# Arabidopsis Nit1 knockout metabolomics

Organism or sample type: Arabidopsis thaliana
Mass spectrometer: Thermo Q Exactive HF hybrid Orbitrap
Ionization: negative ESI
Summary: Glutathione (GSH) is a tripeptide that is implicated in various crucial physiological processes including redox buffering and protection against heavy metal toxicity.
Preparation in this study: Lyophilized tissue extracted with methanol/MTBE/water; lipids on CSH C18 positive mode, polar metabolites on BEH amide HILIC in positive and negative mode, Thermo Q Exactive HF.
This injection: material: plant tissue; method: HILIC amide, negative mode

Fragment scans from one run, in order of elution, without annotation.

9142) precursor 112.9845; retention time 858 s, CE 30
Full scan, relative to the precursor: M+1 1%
91.460 | 100

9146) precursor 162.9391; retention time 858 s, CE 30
61.987 | 100
116.920 | 7

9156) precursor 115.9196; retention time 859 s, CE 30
89.013 | 17
99.925 | 23
105.037 | 13
115.920 | 100

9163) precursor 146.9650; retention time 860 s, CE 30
61.987 | 100

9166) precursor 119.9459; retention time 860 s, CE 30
58.846 | 3
61.987 | 100
62.280 | 3

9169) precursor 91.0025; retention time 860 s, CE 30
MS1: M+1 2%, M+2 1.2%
62.236 | 98
75.175 | 98
86.037 | 100

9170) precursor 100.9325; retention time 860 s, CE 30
73.028 | 4
100.932 | 100

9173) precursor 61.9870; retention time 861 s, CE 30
61.987 | 100

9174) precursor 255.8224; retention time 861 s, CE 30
219.845 | 100
255.822 | 5

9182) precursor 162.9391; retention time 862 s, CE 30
61.987 | 100
116.920 | 9

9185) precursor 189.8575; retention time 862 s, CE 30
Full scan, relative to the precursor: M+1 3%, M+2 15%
61.987 | 20
143.864 | 100
161.875 | 49
189.857 | 16

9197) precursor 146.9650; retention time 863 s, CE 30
61.987 | 100

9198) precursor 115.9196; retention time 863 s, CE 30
59.023 | 13
59.300 | 11
69.331 | 11
73.553 | 11
115.920 | 100

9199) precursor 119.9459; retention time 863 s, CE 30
61.987 | 100
113.518 | 3

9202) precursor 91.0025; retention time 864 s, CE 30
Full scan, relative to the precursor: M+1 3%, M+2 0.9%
51.112 | 98
54.382 | 93
60.606 | 100
63.282 | 86

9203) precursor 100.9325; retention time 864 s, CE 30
59.012 | 2
73.028 | 3
100.932 | 100

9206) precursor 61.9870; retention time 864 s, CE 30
61.987 | 100

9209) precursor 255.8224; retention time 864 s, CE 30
219.845 | 100
255.822 | 5

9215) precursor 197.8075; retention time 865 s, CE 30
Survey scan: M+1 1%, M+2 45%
61.987 | 7
160.841 | 34
162.838 | 93
197.808 | 100

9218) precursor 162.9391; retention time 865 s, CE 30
61.987 | 100
116.919 | 6

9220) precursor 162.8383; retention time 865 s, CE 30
61.987 | 100
116.920 | 6
162.838 | 51

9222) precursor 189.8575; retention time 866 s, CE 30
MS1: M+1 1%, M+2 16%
61.987 | 16
143.864 | 100
161.875 | 43
189.858 | 13

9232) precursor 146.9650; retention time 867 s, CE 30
61.987 | 100

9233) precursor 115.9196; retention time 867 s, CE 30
66.998 | 13
99.925 | 17
115.919 | 100

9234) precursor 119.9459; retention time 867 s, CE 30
52.373 | 3
59.806 | 3
61.987 | 100
76.319 | 3
81.366 | 3
99.541 | 2

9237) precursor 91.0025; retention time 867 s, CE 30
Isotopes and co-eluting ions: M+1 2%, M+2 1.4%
50.449 | 91
53.033 | 98
84.830 | 100

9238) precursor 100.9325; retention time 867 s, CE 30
70.933 | 1
73.028 | 3
80.912 | 1
100.932 | 100

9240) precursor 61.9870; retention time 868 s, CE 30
61.987 | 100

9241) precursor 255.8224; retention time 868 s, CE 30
217.850 | 2
219.845 | 100
255.822 | 6

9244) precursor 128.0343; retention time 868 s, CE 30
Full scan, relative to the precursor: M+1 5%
69.943 | 1
128.034 | 100

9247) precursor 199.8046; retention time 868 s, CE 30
61.987 | 3
81.096 | 1
81.102 | 2
105.037 | 2
114.934 | 3
162.838 | 56
164.835 | 45
199.805 | 100

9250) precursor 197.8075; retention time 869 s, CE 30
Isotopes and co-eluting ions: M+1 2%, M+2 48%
61.987 | 6
141.911 | 2
160.841 | 30
162.838 | 80
197.808 | 100

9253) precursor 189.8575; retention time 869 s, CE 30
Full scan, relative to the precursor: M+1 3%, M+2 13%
61.987 | 18
143.864 | 100
161.875 | 42
189.858 | 14

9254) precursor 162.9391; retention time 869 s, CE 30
61.987 | 100
116.920 | 8

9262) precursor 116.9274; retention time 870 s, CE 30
99.925 | 16
116.927 | 100

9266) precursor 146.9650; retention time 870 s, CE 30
61.987 | 100

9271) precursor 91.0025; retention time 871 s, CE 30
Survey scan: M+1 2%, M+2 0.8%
61.234 | 97
62.737 | 100
66.918 | 92

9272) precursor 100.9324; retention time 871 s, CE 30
67.294 | 1
72.447 | 1
73.028 | 5
73.697 | 1
100.932 | 100

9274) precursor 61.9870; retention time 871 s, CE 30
61.987 | 100

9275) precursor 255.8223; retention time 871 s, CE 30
219.845 | 100
255.823 | 3

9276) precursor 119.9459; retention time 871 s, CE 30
61.987 | 100
116.988 | 2
119.946 | 5

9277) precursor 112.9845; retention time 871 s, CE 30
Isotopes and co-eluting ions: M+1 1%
50.588 | 70
56.700 | 63
57.296 | 72
68.994 | 100
83.736 | 66

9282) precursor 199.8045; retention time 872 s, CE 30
57.928 | 1
58.948 | 1
61.987 | 4
114.933 | 3
162.838 | 63
164.835 | 63
199.805 | 100

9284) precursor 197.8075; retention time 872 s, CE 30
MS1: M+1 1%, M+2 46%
61.987 | 6
153.900 | 4
160.841 | 32
162.838 | 87
197.808 | 100

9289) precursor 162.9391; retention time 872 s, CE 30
61.987 | 100
116.920 | 9

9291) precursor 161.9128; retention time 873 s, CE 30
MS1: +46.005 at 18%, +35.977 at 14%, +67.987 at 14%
61.987 | 2
115.920 | 100
161.913 | 28

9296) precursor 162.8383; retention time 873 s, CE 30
61.987 | 100
116.920 | 8
162.838 | 67

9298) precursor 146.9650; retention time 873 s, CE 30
61.987 | 100

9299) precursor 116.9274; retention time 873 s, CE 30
73.028 | 2
79.021 | 1
79.027 | 1
99.925 | 17
116.927 | 100

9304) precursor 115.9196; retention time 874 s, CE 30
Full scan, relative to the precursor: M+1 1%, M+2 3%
77.009 | 14
99.925 | 12
115.920 | 100

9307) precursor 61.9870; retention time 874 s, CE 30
61.987 | 100
